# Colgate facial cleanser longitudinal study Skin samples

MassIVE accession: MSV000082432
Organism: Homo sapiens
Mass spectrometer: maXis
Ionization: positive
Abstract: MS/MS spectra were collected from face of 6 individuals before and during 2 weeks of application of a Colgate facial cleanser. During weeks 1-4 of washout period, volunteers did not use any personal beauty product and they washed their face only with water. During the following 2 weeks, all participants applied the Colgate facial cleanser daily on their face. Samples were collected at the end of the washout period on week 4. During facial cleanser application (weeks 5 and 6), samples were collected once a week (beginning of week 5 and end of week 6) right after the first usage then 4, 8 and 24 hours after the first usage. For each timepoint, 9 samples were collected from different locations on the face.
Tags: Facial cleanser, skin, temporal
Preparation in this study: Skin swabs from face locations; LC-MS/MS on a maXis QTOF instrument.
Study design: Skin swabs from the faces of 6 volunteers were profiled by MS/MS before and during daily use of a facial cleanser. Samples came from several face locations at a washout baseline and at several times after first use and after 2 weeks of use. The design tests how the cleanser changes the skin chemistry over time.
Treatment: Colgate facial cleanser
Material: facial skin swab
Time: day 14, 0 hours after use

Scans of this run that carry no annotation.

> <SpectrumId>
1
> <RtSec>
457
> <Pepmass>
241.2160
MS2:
82.076, 76
96.053, 19
98.105, 33
99.113, 40
137.133, 43
165.175, 48
171.178, 10
191.182, 98
192.185, 44
196.005, 31
209.192, 100
222.225, 46
241.220, 58

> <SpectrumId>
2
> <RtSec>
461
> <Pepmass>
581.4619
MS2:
89.060, 29
97.103, 13
117.088, 11
131.076, 10
133.088, 46
177.114, 44
211.242, 10
221.136, 30
237.133, 9
269.285, 10
299.294, 32
324.327, 9
327.200, 10
371.227, 36
449.383, 12
578.369, 11
579.401, 13
581.469, 100

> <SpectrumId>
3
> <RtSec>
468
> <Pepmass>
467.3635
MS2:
407.329, 100
408.332, 28
409.343, 7
465.347, 24
467.361, 62

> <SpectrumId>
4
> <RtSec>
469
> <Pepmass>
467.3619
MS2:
167.073, 4
407.328, 100
408.331, 38
409.336, 7
451.377, 4
465.348, 28
467.359, 70

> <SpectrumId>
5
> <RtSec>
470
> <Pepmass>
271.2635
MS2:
89.064, 3
95.088, 6
97.063, 2
101.060, 3
107.088, 3
111.078, 2
111.119, 4
117.093, 8
181.122, 2
188.174, 3
195.179, 3
201.186, 3
211.110, 2
215.218, 2
215.886, 2
234.161, 2
253.249, 2
271.265, 100

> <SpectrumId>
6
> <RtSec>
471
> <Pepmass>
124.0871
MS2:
105.068, 4
124.088, 100

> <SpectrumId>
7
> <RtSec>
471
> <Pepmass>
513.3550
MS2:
183.096, 28
193.122, 27
229.161, 22
265.146, 28
347.219, 100
354.246, 29
371.255, 32
372.260, 36
373.239, 41
397.274, 57
415.292, 22
423.371, 29
455.315, 88
477.451, 23
495.383, 30
511.234, 25
511.347, 60
511.417, 24

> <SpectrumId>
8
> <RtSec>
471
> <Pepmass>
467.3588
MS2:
140.961, 11
151.077, 11
159.108, 13
309.295, 13
346.182, 10
368.365, 14
373.211, 12
375.282, 11
403.314, 14
407.336, 57
408.330, 27
409.332, 13
423.330, 13
427.339, 18
432.350, 16
465.307, 30
465.358, 34
467.365, 100

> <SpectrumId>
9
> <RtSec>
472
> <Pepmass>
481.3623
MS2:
85.030, 1
144.102, 1
157.056, 1
175.138, 1
179.113, 2
204.100, 1
209.192, 1
228.156, 1
231.210, 2
247.174, 1
266.249, 1
279.236, 1
382.365, 1
393.201, 1
408.375, 1
463.385, 2
479.354, 7
481.365, 100

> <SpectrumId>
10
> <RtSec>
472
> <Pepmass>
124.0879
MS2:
123.090, 8
123.119, 5
123.963, 30
124.089, 100
124.123, 6

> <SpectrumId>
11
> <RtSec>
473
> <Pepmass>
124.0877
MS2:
122.968, 5
123.087, 3
123.966, 29
124.044, 7
124.088, 100

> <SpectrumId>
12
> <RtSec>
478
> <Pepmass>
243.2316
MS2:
103.079, 11
123.118, 4
184.891, 3
202.110, 6
209.201, 7
215.203, 13
243.235, 100

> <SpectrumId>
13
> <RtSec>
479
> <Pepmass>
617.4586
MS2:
101.070, 3
119.088, 3
171.112, 4
177.097, 4
196.093, 3
199.106, 4
199.156, 4
203.026, 5
275.122, 3
319.186, 7
322.370, 3
343.193, 4
347.208, 3
465.333, 4
557.415, 4
559.481, 4
615.437, 17
617.456, 100

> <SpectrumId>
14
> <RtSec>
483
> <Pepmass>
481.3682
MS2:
115.075, 3
115.112, 4
141.053, 2
168.143, 3
173.156, 7
176.112, 2
177.113, 2
178.099, 2
191.107, 2
211.180, 3
227.126, 4
233.174, 5
239.156, 2
351.183, 2
369.197, 3
463.388, 5
479.357, 12
481.363, 100

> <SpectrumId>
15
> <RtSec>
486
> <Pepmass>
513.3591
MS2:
123.043, 57
133.087, 22
189.168, 23
191.176, 24
203.179, 53
211.093, 50
240.221, 22
249.142, 49
267.144, 23
267.221, 22
297.217, 70
339.240, 33
355.256, 27
389.265, 51
390.277, 39
454.378, 38
494.463, 29
511.402, 100

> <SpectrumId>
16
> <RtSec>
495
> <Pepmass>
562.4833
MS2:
95.084, 12
99.083, 9
109.105, 9
256.214, 9
265.157, 8
277.155, 11
280.256, 10
306.249, 9
307.248, 8
309.206, 8
316.265, 9
526.464, 11
544.466, 25
545.468, 15
559.413, 12
559.519, 10
560.519, 13
562.488, 100

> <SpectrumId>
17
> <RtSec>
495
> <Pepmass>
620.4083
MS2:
89.066, 5
128.073, 6
133.087, 12
161.100, 5
177.123, 5
221.133, 6
225.109, 5
233.176, 5
243.148, 5
265.156, 7
297.316, 5
311.201, 6
609.919, 9
617.451, 10
617.938, 15
618.447, 14
618.521, 5
620.409, 100

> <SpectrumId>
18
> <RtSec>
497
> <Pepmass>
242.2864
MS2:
83.089, 11
197.036, 10
198.120, 7
214.109, 7
242.285, 100

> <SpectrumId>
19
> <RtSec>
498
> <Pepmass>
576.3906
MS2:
101.061, 6
111.081, 6
123.082, 6
124.084, 7
135.117, 9
143.109, 6
145.105, 7
201.172, 6
261.187, 9
277.174, 6
298.680, 11
377.221, 6
471.324, 6
488.349, 8
517.341, 7
573.407, 17
574.399, 7
576.385, 100

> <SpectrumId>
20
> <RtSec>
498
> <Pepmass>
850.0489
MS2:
169.195, 4
172.110, 4
193.078, 5
299.938, 6
315.154, 5
451.954, 5
465.378, 5
563.969, 8
583.979, 10
655.973, 5
675.988, 13
695.972, 6
807.998, 100
809.005, 17
810.008, 8
829.604, 7
847.606, 6
850.041, 40

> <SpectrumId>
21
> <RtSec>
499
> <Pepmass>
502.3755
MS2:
115.077, 28
115.113, 74
117.091, 100
118.092, 12
161.123, 6
173.153, 54
175.133, 55
176.138, 9
221.161, 6
233.180, 28
235.136, 7
291.219, 22
378.335, 6
407.290, 7
465.334, 11
499.329, 7
499.389, 18
500.404, 25

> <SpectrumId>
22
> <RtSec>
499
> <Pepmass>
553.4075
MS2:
89.065, 37
125.096, 23
133.088, 36
139.043, 22
151.148, 25
163.124, 19
173.133, 20
197.086, 34
243.158, 34
251.269, 23
261.041, 24
276.162, 22
295.200, 25
295.241, 20
402.302, 19
550.622, 23
551.396, 25
553.405, 100

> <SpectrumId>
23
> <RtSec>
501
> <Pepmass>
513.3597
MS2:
81.031, 13
115.113, 36
117.091, 17
123.043, 18
173.156, 74
209.121, 11
232.199, 21
233.175, 29
249.201, 15
270.246, 14
297.221, 29
339.231, 15
367.326, 11
371.237, 15
485.359, 12
510.343, 13
511.292, 11
513.364, 100

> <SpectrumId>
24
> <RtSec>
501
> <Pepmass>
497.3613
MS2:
123.044, 8
133.086, 11
165.090, 15
173.079, 9
183.098, 20
188.092, 9
201.139, 11
203.127, 8
214.111, 8
221.121, 8
239.237, 9
282.282, 14
309.277, 12
439.319, 9
463.405, 9
470.374, 8
495.352, 36
497.363, 100

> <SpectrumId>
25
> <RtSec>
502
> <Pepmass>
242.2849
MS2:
241.176, 6
241.291, 3
242.167, 5
242.287, 100

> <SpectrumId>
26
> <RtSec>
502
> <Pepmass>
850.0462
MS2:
175.988, 7
227.922, 6
249.907, 6
253.142, 8
299.925, 8
319.942, 11
339.945, 8
389.101, 6
543.950, 11
563.958, 6
563.974, 7
655.981, 10
675.988, 13
695.945, 6
807.992, 100
808.996, 28
847.593, 10
850.046, 46

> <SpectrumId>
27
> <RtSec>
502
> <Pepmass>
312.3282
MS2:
125.139, 14
181.089, 11
191.187, 17
204.154, 15
250.049, 11
256.265, 14
261.250, 9
270.279, 17
312.331, 100

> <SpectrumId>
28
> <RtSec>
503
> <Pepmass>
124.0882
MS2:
105.957, 2
107.058, 1
124.088, 100

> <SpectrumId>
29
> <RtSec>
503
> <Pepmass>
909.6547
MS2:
181.087, 1
187.117, 1
356.263, 1
393.306, 1
437.186, 2
442.207, 1
463.357, 1
465.378, 2
469.292, 5
469.335, 1
470.296, 2
472.304, 1
513.353, 1
596.339, 1
615.348, 1
905.724, 1
907.608, 3
909.657, 100

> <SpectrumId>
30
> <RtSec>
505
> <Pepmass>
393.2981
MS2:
109.102, 6
113.134, 7
145.103, 4
149.024, 100
150.030, 6
167.035, 23
168.043, 5
279.160, 9
393.295, 100

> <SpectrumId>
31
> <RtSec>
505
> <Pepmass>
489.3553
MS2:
151.117, 10
173.081, 12
189.093, 9
191.180, 13
221.157, 17
233.115, 100
234.118, 31
235.133, 12
247.173, 12
399.328, 9
414.360, 10
427.363, 12
430.228, 11
455.419, 11
458.375, 9
487.334, 11
487.424, 16
489.361, 100

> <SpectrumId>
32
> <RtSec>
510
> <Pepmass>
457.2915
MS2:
95.087, 16
123.085, 17
137.104, 14
149.100, 16
173.136, 14
209.073, 16
213.103, 14
228.202, 15
233.160, 21
267.220, 16
267.266, 15
383.297, 17
413.351, 17
414.981, 15
423.365, 26
455.331, 17
455.385, 21
457.298, 100

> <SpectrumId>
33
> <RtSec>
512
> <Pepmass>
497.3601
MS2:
166.089, 7
177.163, 7
183.100, 11
195.099, 14
221.156, 7
249.143, 21
254.256, 9
295.254, 9
331.231, 11
355.259, 12
399.291, 13
480.450, 11
481.448, 7
494.584, 7
495.280, 9
495.365, 16
495.443, 16
497.363, 100

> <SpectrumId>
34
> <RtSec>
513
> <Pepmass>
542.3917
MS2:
101.101, 29
115.114, 100
117.094, 39
173.157, 78
174.156, 33
175.136, 30
185.120, 33
229.195, 54
231.199, 45
271.262, 57
272.264, 30
289.222, 33
308.250, 31
311.219, 39
349.265, 32
427.305, 41
429.275, 37
539.386, 45

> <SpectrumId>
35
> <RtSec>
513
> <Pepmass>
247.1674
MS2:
124.087, 100
125.088, 8
159.080, 11
173.139, 10
201.131, 8
206.143, 5
247.169, 65

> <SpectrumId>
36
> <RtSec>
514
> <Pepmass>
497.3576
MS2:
187.112, 5
195.103, 7
249.143, 8
263.165, 9
282.280, 5
297.216, 10
313.256, 6
331.223, 8
337.267, 5
355.264, 11
399.279, 8
480.435, 6
481.443, 8
494.560, 7
495.309, 27
495.370, 12
495.446, 6
497.361, 100

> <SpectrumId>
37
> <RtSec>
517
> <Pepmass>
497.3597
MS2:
112.090, 34
127.086, 25
165.172, 24
173.127, 19
191.131, 19
215.178, 16
240.270, 23
262.245, 27
271.238, 22
339.249, 25
341.306, 21
355.261, 33
356.351, 19
452.355, 17
494.566, 19
495.366, 100
495.445, 56
497.358, 93

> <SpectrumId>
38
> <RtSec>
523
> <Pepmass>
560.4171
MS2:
101.096, 11
115.078, 11
115.113, 38
117.092, 100
118.094, 5
159.140, 6
173.155, 77
174.156, 5
175.132, 91
176.142, 5
231.191, 5
233.177, 50
234.176, 16
291.215, 31
304.263, 6
349.261, 8
368.271, 5
407.300, 11

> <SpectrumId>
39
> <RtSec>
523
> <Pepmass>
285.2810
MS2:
95.083, 9
110.109, 18
141.096, 13
227.087, 11
237.227, 11
240.237, 14
241.875, 5
257.250, 100
275.261, 17
285.282, 54

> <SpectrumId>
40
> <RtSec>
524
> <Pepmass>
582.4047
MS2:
115.075, 15
116.114, 12
117.093, 13
173.151, 31
231.183, 14
231.203, 12
234.194, 12
281.270, 13
285.232, 13
315.214, 14
331.212, 16
437.339, 17
561.363, 13
563.447, 16
579.408, 13
580.399, 13
580.446, 32
582.398, 100

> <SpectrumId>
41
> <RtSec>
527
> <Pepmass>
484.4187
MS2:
95.086, 20
109.100, 17
147.120, 19
175.143, 16
217.182, 19
250.259, 22
252.271, 18
257.240, 17
264.271, 36
283.238, 21
366.286, 38
423.323, 21
441.304, 97
464.445, 54
481.368, 24
482.369, 69
482.421, 20
484.417, 100

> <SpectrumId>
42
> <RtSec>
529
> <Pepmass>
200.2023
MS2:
159.064, 22
200.201, 100

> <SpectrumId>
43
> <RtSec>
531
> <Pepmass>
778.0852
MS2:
117.091, 12
125.098, 6
230.936, 5
233.178, 7
234.967, 7
261.171, 5
295.936, 6
347.985, 6
429.943, 7
449.941, 11
469.965, 7
503.318, 5
541.979, 9
561.965, 12
693.990, 100
694.996, 15
736.038, 16
778.092, 43

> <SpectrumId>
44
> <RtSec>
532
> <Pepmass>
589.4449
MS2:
99.083, 5
101.098, 8
115.078, 9
115.113, 73
116.117, 6
117.093, 100
173.155, 88
174.158, 13
175.135, 81
176.136, 7
231.197, 10
233.177, 60
234.181, 7
291.218, 24
349.257, 10
407.301, 7

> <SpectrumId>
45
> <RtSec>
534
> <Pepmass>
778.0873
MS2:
139.077, 5
227.205, 6
235.978, 8
297.939, 5
317.942, 10
335.961, 5
357.959, 5
409.957, 5
429.954, 10
449.969, 9
541.968, 7
561.978, 8
581.977, 5
693.995, 100
694.995, 21
709.533, 5
736.034, 21
778.081, 35

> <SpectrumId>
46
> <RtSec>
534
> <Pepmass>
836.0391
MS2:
115.115, 25
117.090, 22
155.109, 23
173.117, 20
173.152, 80
217.123, 21
246.196, 21
249.159, 21
255.158, 18
280.190, 21
327.992, 20
478.001, 22
507.342, 22
540.856, 30
808.002, 99
809.006, 20
818.580, 17
836.035, 100

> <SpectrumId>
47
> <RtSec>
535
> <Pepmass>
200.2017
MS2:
140.078, 21
200.200, 100

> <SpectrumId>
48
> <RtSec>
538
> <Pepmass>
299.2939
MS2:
95.085, 20
209.190, 21
224.112, 10
271.268, 73
272.271, 25
279.238, 23
281.184, 17
281.220, 11
289.308, 4
290.221, 18
299.290, 100

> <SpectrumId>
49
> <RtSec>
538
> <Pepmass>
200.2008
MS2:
121.103, 17
200.202, 100

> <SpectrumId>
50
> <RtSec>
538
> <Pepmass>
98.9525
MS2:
99.057, 100
99.382, 5

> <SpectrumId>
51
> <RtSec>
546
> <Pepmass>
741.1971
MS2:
239.094, 33
281.053, 22
282.051, 18
296.102, 13
299.064, 100
300.062, 40
301.068, 24
327.960, 14
341.011, 17
359.038, 32
360.031, 14
361.019, 14
415.039, 27
429.088, 29
430.096, 33
503.115, 35
504.132, 14
505.119, 16

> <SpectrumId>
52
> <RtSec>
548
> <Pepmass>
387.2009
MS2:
161.136, 25
163.084, 38
199.139, 14
231.140, 16
264.099, 45
291.234, 32
339.342, 20
341.189, 20
385.233, 36
385.294, 25
387.200, 100

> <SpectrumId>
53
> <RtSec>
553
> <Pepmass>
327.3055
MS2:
83.091, 24
147.122, 28
161.135, 27
173.123, 15
173.143, 39
189.160, 21
190.168, 40
200.150, 20
202.171, 24
231.207, 6
249.186, 20
251.199, 26
267.163, 20
270.136, 24
325.284, 31
327.303, 100

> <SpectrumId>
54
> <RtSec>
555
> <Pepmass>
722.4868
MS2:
115.077, 7
157.123, 27
233.172, 7
327.079, 15
383.149, 18
439.198, 41
440.197, 9
495.262, 73
496.266, 20
551.327, 39
552.341, 38
553.314, 7
607.387, 50
608.384, 25
663.450, 100
664.460, 54
665.452, 11
719.530, 7

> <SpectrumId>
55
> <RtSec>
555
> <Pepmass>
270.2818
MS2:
141.129, 8
142.122, 10
207.100, 9
229.123, 9
233.147, 7
237.224, 11
253.110, 3
270.280, 100

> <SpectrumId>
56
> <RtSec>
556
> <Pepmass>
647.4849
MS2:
101.097, 10
115.077, 16
115.113, 95
116.118, 6
117.092, 96
118.095, 7
159.139, 7
173.155, 97
174.159, 12
175.134, 100
176.136, 6
231.198, 19
233.176, 69
234.179, 9
291.216, 36
349.260, 16
407.303, 12
465.345, 8

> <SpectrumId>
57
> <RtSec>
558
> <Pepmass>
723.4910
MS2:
117.093, 7
125.083, 6
157.121, 12
327.080, 25
383.143, 27
384.146, 7
439.203, 32
440.210, 5
495.265, 60
496.272, 36
551.331, 24
552.330, 14
607.393, 27
608.399, 9
609.396, 10
663.452, 100
664.456, 53
665.457, 14

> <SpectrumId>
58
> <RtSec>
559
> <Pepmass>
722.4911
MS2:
117.090, 10
251.044, 9
297.275, 9
327.077, 16
328.076, 11
329.083, 8
383.140, 23
439.199, 31
495.263, 27
496.271, 9
551.328, 22
552.324, 10
607.380, 25
607.416, 17
608.386, 15
663.449, 100
664.452, 33
665.464, 13

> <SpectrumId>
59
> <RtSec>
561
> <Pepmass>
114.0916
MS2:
114.055, 24
114.091, 100
114.196, 3
114.336, 4

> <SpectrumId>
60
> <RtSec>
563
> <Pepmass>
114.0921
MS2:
114.056, 15
114.091, 100

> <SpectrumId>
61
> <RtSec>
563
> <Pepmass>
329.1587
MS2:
133.082, 5
192.125, 24
225.158, 19
250.145, 5
291.192, 15
310.151, 27
327.248, 26
329.160, 100

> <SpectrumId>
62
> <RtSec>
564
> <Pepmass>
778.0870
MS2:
199.169, 6
221.140, 5
236.965, 5
283.267, 13
295.261, 5
355.960, 6
409.943, 8
429.949, 6
449.951, 12
500.026, 6
561.976, 20
693.990, 100
694.984, 14
695.031, 6
696.000, 6
736.035, 33
737.041, 10
778.086, 42

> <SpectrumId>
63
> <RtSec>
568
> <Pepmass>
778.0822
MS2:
246.920, 13
274.216, 6
274.980, 9
317.941, 10
318.918, 6
350.958, 5
384.368, 7
409.938, 6
429.959, 12
449.958, 7
561.969, 10
693.990, 100
694.988, 12
696.007, 7
736.029, 8
736.071, 8
738.049, 7
778.080, 35

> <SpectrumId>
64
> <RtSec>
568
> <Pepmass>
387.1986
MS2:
277.102, 5
327.316, 4
341.190, 13
353.238, 9
385.243, 10
387.196, 100

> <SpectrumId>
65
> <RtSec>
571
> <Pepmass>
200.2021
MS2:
127.053, 5
200.200, 100

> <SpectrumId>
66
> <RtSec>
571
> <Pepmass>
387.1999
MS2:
97.064, 15
137.070, 13
225.155, 3
237.153, 16
270.106, 17
297.331, 10
311.136, 18
323.188, 23
341.191, 45
385.192, 14
385.266, 12
385.299, 22
387.201, 100

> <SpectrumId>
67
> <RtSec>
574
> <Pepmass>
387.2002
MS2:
99.046, 26
147.091, 14
149.034, 28
171.069, 17
299.063, 20
299.161, 14
369.363, 16
385.004, 6
385.216, 16
385.251, 57
387.204, 100

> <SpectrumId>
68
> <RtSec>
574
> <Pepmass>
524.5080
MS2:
99.043, 17
109.067, 14
176.156, 17
183.212, 18
186.168, 19
223.209, 19
228.230, 18
244.237, 23
264.268, 100
265.232, 19
265.266, 21
278.280, 30
280.290, 16
282.282, 37
293.282, 16
488.484, 15
506.491, 81
507.498, 18

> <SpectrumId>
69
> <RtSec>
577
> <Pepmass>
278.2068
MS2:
149.024, 64
151.064, 86
191.084, 67
203.097, 30
219.152, 100
233.137, 65

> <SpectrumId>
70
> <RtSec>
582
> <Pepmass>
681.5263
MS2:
126.067, 9
170.044, 7
233.146, 9
291.220, 6
299.030, 6
332.184, 7
427.301, 12
531.937, 7
569.315, 12
570.026, 6
574.351, 6
597.950, 11
625.359, 6
663.429, 7
679.420, 16
679.504, 11
679.542, 18
681.530, 100

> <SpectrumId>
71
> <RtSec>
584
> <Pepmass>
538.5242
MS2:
109.106, 28
137.135, 27
161.108, 38
250.241, 26
253.225, 30
267.127, 29
267.287, 31
281.305, 30
282.286, 82
283.288, 48
284.292, 33
312.334, 31
318.798, 27
340.221, 38
489.812, 31
520.510, 28
521.511, 53
536.575, 100

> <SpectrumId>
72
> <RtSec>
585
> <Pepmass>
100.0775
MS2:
99.056, 37
100.076, 100

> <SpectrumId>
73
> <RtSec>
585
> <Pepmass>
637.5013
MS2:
159.131, 5
173.148, 7
174.132, 5
223.201, 5
255.223, 6
327.183, 5
349.197, 5
354.339, 5
417.404, 5
428.332, 5
466.240, 5
467.055, 5
495.979, 5
617.434, 5
633.675, 5
634.461, 5
635.582, 6
637.509, 100

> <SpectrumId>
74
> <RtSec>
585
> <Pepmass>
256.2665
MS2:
215.906, 100
237.147, 79
239.148, 56
